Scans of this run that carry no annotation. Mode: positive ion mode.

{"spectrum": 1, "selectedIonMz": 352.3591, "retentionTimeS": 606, "peaks": [[85.1029, 5], [109.1018, 5], [262.2510, 6], [284.2946, 100], [285.2995, 14]]}

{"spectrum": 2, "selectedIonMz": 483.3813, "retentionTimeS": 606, "peaks": [[85.0292, 20], [86.0323, 1], [144.1004, 2], [283.2637, 1], [339.2856, 1], [344.2737, 1], [425.3638, 4], [481.3591, 2], [483.3801, 100]]}

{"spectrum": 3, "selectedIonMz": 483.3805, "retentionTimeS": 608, "peaks": [[85.0294, 23], [95.0867, 2], [144.1024, 2], [184.0751, 1], [192.1127, 1], [283.2668, 2], [323.3260, 1], [336.3648, 2], [344.2687, 2], [382.3683, 7], [383.3767, 3], [425.3628, 5], [426.3727, 2], [437.3388, 2], [468.3196, 2], [469.3248, 1], [481.3644, 6], [483.3810, 100]]}

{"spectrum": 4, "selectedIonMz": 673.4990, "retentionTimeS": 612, "peaks": [[184.0732, 94], [185.0770, 6], [333.2040, 6], [334.2104, 4], [335.2224, 10], [391.2460, 6], [575.5015, 9], [576.5092, 4], [670.4659, 13], [671.4880, 66], [673.4994, 100]]}

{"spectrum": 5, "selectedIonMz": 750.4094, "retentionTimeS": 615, "peaks": [[184.0735, 16], [709.3792, 100], [710.3853, 50], [711.3823, 50], [712.3826, 21], [713.3879, 4], [748.5882, 5]]}

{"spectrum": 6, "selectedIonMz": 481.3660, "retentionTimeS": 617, "peaks": [[85.0294, 8], [184.8873, 3], [221.1105, 2], [253.1380, 2], [337.2805, 3], [338.2764, 3], [339.2851, 3], [425.3628, 2], [439.3174, 2], [479.3583, 2], [481.3663, 100]]}

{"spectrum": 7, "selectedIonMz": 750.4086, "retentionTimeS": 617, "peaks": [[114.0682, 5], [184.0728, 10], [337.2730, 4], [709.3814, 100], [710.3843, 46], [711.3796, 54], [712.3857, 21], [713.3876, 6], [748.5839, 5]]}

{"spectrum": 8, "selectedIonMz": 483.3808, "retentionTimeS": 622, "peaks": [[85.0296, 17], [228.2366, 3], [283.2641, 3], [299.3542, 3], [425.3643, 5], [481.2583, 4], [481.3638, 25], [483.3796, 100]]}

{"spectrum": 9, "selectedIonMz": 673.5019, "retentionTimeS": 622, "peaks": [[184.0738, 24], [185.0807, 2], [335.2206, 9], [336.2236, 2], [337.2327, 1], [337.2710, 1], [339.2889, 2], [391.2478, 5], [392.2502, 2], [533.3798, 2], [534.3937, 2], [575.5043, 4], [671.4919, 4], [673.5031, 100]]}

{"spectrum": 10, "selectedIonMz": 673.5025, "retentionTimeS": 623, "peaks": [[95.0872, 2], [155.0118, 1], [184.0737, 21], [184.8886, 1], [335.2214, 8], [336.2221, 3], [339.2939, 2], [391.2493, 4], [392.2491, 2], [393.2497, 1], [533.3844, 1], [575.4978, 4], [576.5048, 1], [578.5252, 1], [671.4800, 2], [673.5026, 100]]}

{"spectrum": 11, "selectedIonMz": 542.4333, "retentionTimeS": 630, "peaks": [[114.0665, 100], [115.0688, 10], [165.0914, 12], [184.0724, 29], [256.2627, 23], [283.2650, 15], [284.2988, 6], [285.2975, 5], [311.2946, 19], [428.3690, 4], [540.5345, 28]]}

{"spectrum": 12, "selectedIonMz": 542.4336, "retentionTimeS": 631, "peaks": [[114.0669, 100], [115.0692, 11], [165.0903, 9], [184.0734, 25], [256.2624, 15], [283.2668, 5], [284.2950, 14], [311.2937, 10], [428.3680, 5], [540.5345, 25]]}

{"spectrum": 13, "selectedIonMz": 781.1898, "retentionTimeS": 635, "peaks": [[184.0738, 100], [185.0773, 5], [223.0648, 6], [299.0624, 7], [300.0608, 4], [355.0709, 17], [356.0726, 8], [357.0707, 8], [358.0720, 5], [360.0327, 4], [361.0245, 5], [781.1877, 85]]}

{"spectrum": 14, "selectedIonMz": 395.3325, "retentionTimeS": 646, "peaks": [[81.0705, 14], [83.0865, 4], [107.0494, 7], [123.0434, 4], [123.0791, 4], [134.0981, 9], [150.0256, 4], [183.1170, 4], [199.1513, 4], [253.1988, 4], [379.3163, 7], [393.2121, 9], [393.2687, 4], [395.3312, 100]]}

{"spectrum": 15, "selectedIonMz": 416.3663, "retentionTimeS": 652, "peaks": [[150.0681, 19], [151.0757, 100], [152.0806, 15], [177.0909, 6], [191.1073, 21], [416.3663, 23]]}

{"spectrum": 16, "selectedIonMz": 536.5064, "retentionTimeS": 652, "peaks": [[236.2391, 4], [250.2553, 12], [256.2632, 7], [262.2530, 100], [263.2572, 22], [264.2698, 9], [280.2652, 18], [281.2650, 4], [282.2799, 22], [283.2816, 4], [408.7863, 4], [513.2616, 5]]}

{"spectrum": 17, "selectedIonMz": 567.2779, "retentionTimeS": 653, "peaks": [[190.0620, 4], [281.2946, 5], [282.2805, 24], [283.2718, 5], [284.2942, 7], [310.3109, 24], [327.3388, 4], [438.3491, 100], [439.3489, 41], [440.3659, 7], [564.6077, 5], [565.5732, 4]]}

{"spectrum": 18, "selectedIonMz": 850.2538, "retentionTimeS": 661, "peaks": [[149.0457, 7], [223.0652, 19], [281.0521, 15], [285.0097, 14], [297.0824, 7], [299.0625, 25], [300.0634, 8], [341.0186, 10], [355.0717, 100], [356.0720, 28], [357.0672, 19], [359.0293, 26], [371.1016, 35], [372.1002, 17], [429.0895, 27], [430.0884, 12], [431.0882, 8], [445.1205, 10]]}

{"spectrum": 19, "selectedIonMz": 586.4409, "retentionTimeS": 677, "peaks": [[123.1202, 4], [209.0871, 4], [306.1274, 6], [351.9644, 4], [362.1898, 10], [418.2543, 46], [419.2585, 6], [427.2520, 7], [455.9926, 4], [474.3148, 100], [475.3172, 31], [475.9918, 6], [476.3181, 9], [530.3795, 38], [531.3841, 20], [558.0206, 27], [584.2852, 4], [586.4423, 13]]}

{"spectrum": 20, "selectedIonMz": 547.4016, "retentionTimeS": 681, "peaks": [[193.0150, 48], [194.0155, 5], [211.0247, 7], [305.1393, 100], [306.1419, 22], [307.1511, 4], [323.1473, 9], [545.4015, 13]]}

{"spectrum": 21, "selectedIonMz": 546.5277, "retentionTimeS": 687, "peaks": [[114.0669, 4], [250.2542, 11], [251.2568, 6], [262.2539, 100], [263.2590, 24], [264.2650, 7], [280.2647, 18], [281.2690, 5], [543.3903, 7], [544.3846, 5]]}

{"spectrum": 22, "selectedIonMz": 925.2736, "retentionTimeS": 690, "peaks": [[223.0659, 21], [281.0523, 14], [285.0082, 11], [297.0820, 9], [299.0644, 28], [300.0621, 9], [341.0179, 22], [355.0718, 100], [356.0697, 30], [357.0702, 30], [359.0312, 26], [371.1044, 44], [372.1038, 17], [373.0986, 17], [429.0927, 29], [430.0886, 12], [431.0887, 14], [445.1210, 16]]}

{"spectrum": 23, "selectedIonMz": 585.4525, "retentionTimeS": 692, "peaks": [[175.0780, 3], [529.3853, 6], [558.0209, 9], [583.3170, 3], [585.4500, 100]]}

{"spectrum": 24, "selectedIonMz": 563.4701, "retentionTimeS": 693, "peaks": [[181.0499, 11], [191.1075, 15], [209.1189, 100], [210.1205, 18], [227.1631, 7], [237.1122, 79], [238.1158, 16], [250.2517, 8], [252.2680, 7], [262.2527, 79], [263.2585, 14], [265.2740, 7], [280.2659, 9], [282.2810, 21], [284.2944, 13], [310.3116, 8], [312.3313, 6], [561.3992, 19]]}

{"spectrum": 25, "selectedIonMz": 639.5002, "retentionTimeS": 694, "peaks": [[237.1090, 7], [264.2679, 4], [283.2637, 5], [311.2958, 5], [637.5144, 4], [639.5005, 100]]}

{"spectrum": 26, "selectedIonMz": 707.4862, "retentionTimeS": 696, "peaks": [[90.9786, 5], [137.1308, 4], [639.5001, 100], [640.4993, 45], [641.5077, 7], [705.5364, 15]]}

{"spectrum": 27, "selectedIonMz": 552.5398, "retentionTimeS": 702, "peaks": [[238.2534, 11], [250.2540, 100], [251.2583, 15], [264.2691, 11], [268.2647, 19], [550.6312, 51]]}

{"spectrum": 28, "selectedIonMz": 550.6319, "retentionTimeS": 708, "peaks": [[193.0827, 2], [298.3554, 2], [547.3724, 2], [550.6319, 100]]}

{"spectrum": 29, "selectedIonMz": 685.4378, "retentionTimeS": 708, "peaks": [[339.2886, 3], [683.4440, 4], [683.5251, 4], [683.5922, 4], [685.4420, 100]]}

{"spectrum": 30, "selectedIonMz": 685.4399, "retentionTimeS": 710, "peaks": [[117.9607, 1], [123.0450, 1], [251.0909, 1], [685.4397, 100]]}

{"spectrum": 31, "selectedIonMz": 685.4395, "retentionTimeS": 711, "peaks": [[685.4393, 100]]}

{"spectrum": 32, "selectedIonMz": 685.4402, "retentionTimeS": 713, "peaks": [[685.4395, 100]]}

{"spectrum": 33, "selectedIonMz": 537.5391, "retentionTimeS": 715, "peaks": [[281.2955, 16], [282.2814, 100], [283.2833, 21], [299.3075, 23], [300.3118, 6], [537.5387, 5]]}

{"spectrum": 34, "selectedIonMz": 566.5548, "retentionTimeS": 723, "peaks": [[252.2697, 13], [264.2705, 100], [265.2737, 22], [282.2811, 15], [283.2848, 5], [548.5422, 5]]}

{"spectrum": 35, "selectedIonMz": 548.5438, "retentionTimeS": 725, "peaks": [[252.2691, 14], [264.2706, 100], [265.2747, 24], [282.2792, 14]]}

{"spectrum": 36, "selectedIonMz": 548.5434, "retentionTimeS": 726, "peaks": [[252.2686, 11], [264.2697, 100], [265.2736, 24], [282.2818, 18]]}

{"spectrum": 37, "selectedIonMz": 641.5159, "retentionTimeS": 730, "peaks": [[65.9729, 8], [283.2650, 10], [311.2983, 9], [639.2599, 6], [639.4023, 11], [641.5149, 100]]}

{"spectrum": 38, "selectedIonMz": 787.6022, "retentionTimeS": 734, "peaks": [[187.0364, 100], [623.5543, 14], [624.5590, 8], [784.1740, 4], [787.5990, 51]]}

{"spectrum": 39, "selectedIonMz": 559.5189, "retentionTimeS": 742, "peaks": [[123.0434, 7], [124.0462, 5], [254.9851, 5], [557.3075, 10], [557.4987, 5], [559.5211, 100]]}

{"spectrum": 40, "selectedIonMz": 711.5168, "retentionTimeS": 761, "peaks": [[327.2331, 6], [643.5245, 100], [644.5309, 47], [645.5345, 14], [709.1688, 5]]}

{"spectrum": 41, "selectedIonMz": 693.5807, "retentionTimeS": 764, "peaks": [[339.2922, 6], [381.2996, 6], [465.3752, 34], [466.3795, 17], [690.5389, 6], [691.4738, 7], [691.5118, 6], [693.5808, 100]]}

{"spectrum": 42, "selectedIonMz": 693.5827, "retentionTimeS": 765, "peaks": [[269.1400, 5], [465.3737, 51], [466.3751, 28], [690.5524, 8], [691.4778, 11], [693.5825, 100]]}

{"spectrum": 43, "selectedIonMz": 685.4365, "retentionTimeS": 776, "peaks": [[123.0422, 7], [683.4136, 5], [685.4390, 100]]}

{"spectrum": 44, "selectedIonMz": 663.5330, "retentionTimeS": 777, "peaks": [[463.3538, 44], [464.3602, 14], [495.2645, 4], [661.5027, 4], [663.5301, 100]]}

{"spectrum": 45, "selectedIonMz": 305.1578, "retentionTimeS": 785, "peaks": [[80.9471, 4], [91.0544, 3], [167.9920, 8], [175.0367, 3], [302.3090, 4], [303.1439, 12], [305.1565, 100]]}

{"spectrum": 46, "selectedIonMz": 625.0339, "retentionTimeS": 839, "peaks": [[477.9896, 4], [540.0063, 11], [622.0288, 100], [623.0320, 18]]}

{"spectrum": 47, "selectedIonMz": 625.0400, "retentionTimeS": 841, "peaks": [[477.9917, 4], [540.0092, 12], [622.0320, 100], [623.0353, 18]]}

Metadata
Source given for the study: food metagenome
MS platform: maXis
Run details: material: food and beverage; method: C18 RP-UHPLC, Bruker maXis Impact Q-TOF, positive mode LC-MS/MS; extract: ethanol
Study: Global Foodomics dataset 3500
